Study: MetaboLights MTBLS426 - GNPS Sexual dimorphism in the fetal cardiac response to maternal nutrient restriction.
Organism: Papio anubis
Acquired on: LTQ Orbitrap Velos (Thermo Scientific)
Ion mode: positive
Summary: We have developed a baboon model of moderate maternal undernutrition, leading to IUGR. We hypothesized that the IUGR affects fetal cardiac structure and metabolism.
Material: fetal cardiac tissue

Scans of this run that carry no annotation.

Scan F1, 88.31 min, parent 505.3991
136.9563 9
293.3268 9
379.4610 10
417.4163 16
431.6734 9
443.4592 18
445.3726 39
447.4237 33
463.7559 12
469.4182 15
487.5075 100
488.5358 46
496.9682 33
497.7201 13

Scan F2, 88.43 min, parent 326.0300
109.0762 8
181.1693 6
226.2528 5
230.1797 6
238.1502 11
263.3319 7
266.1406 100
267.1512 27
267.9546 5
285.0949 8
291.2810 8
307.3680 10
308.2757 20
309.2707 16

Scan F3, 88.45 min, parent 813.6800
184.0221 100
528.4428 3
673.0627 5
673.7480 10
728.6170 4
753.2823 3
753.9571 8
754.7199 17
755.7014 13
756.5903 3
770.7137 3
771.6767 10
795.8037 24
796.8072 4

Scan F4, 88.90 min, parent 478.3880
177.2065 10
337.3778 14
411.3769 11
415.4539 11
418.4250 22
419.4416 58
420.4014 21
421.3874 14
434.5269 21
442.6730 11
447.0118 21
460.5159 100
461.5078 54
469.8047 22

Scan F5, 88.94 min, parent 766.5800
183.9669 100
467.5176 7
493.5918 14
495.6656 11
521.5780 13
523.7155 7
526.5283 18
577.5933 13
625.6418 98
707.6959 84
708.6898 4
723.7068 10
749.1027 12
749.7609 20

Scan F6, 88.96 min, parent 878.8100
576.7800 7
577.6195 88
578.6174 50
579.6293 100
597.5601 28
598.5317 6
599.6033 15
603.6929 9
604.6396 24
605.6456 99
622.5974 4
623.6049 20
625.6058 6
861.8745 18

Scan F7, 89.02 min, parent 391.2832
71.0445 12
113.0714 24
149.0038 100
166.9958 19
260.3098 4
261.2395 11
279.1971 88
373.3998 6

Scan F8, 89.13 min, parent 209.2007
109.1266 3
135.0814 12
148.9558 36
151.1884 12
152.1375 4
163.2107 8
166.0069 8
167.1120 18
167.9534 18
191.1578 100

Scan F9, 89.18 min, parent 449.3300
147.1942 39
149.0229 81
150.0266 66
179.0269 100
232.2422 37
279.2156 39
337.2283 45

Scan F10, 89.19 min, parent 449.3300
85.0983 20
99.0940 26
141.1494 31
142.0994 38
143.1375 21
290.1659 45
291.1818 78
308.2743 31
309.2152 44
389.3250 19
391.2984 43
413.4341 24
431.5108 100
441.3514 21

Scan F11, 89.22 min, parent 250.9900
223.9765 20
241.9873 84
250.9875 100

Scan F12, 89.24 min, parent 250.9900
123.0361 19
133.0909 15
137.0620 12
154.1631 11
160.8181 10
166.1292 10
175.2083 10
191.0981 12
195.1333 23
205.1594 17
209.1293 20
219.2734 12
223.1941 17
233.1137 100

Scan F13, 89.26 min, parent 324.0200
222.9764 31
264.0030 42
264.9868 100

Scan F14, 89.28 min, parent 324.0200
161.1436 11
179.8243 9
234.1819 8
236.2491 11
251.1953 14
264.0973 70
265.1467 26
282.3109 21
288.3367 15
289.3116 11
295.8425 11
305.3304 60
306.2316 100
307.2668 71

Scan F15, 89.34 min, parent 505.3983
121.0096 6
345.3664 9
379.3393 6
393.9612 7
417.4482 8
429.4059 7
431.4672 7
445.3370 31
447.3891 17
469.4971 10
487.4371 100
488.4997 27
489.1298 6
497.3616 11

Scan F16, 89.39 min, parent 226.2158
94.1295 10
100.1137 7
138.1264 16
152.1185 4
155.1842 9
166.1664 100
167.1641 17
184.1894 4
185.0249 19
190.9477 4
198.1717 18
208.2029 52
209.1507 23
209.9886 6

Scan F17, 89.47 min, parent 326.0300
125.1270 12
200.0421 7
205.0862 6
209.2229 6
241.0507 6
265.9824 100
267.1056 26
268.1572 11
273.1257 7
284.1035 11
290.2926 16
307.3243 32
308.2838 31
309.2928 18

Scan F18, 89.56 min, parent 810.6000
184.0424 15
537.6720 5
551.7487 4
626.7630 4
627.8177 15
750.7590 54
751.7120 100
752.7452 7

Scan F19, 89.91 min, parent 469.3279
171.0306 6
329.2761 100
330.3204 10
337.3425 6
384.2315 6
408.7014 5
409.4235 17
410.4230 11
411.3726 8
427.7858 5
433.3928 6
439.5095 5
451.4182 47
452.5416 58

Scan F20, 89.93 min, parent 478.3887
380.1188 16
390.2740 17
393.3892 30
407.3421 16
418.4174 36
419.2926 37
420.3371 58
433.4018 18
437.2470 16
459.3778 18
460.4362 100
461.4000 94
462.4579 16
469.9959 18

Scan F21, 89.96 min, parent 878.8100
575.5873 5
577.6298 96
578.6401 50
579.6727 100
597.6342 34
598.6148 9
599.6130 12
603.7509 8
604.7193 26
605.6760 95
607.7285 4
623.6291 23
625.6558 10
861.9014 20

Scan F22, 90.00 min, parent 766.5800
184.0103 100
467.5018 7
493.5762 9
495.5062 5
521.6166 6
523.6447 6
526.4672 13
577.6387 6
625.5789 84
707.5450 94
708.4613 4
723.5192 15
748.9373 11
749.6425 11
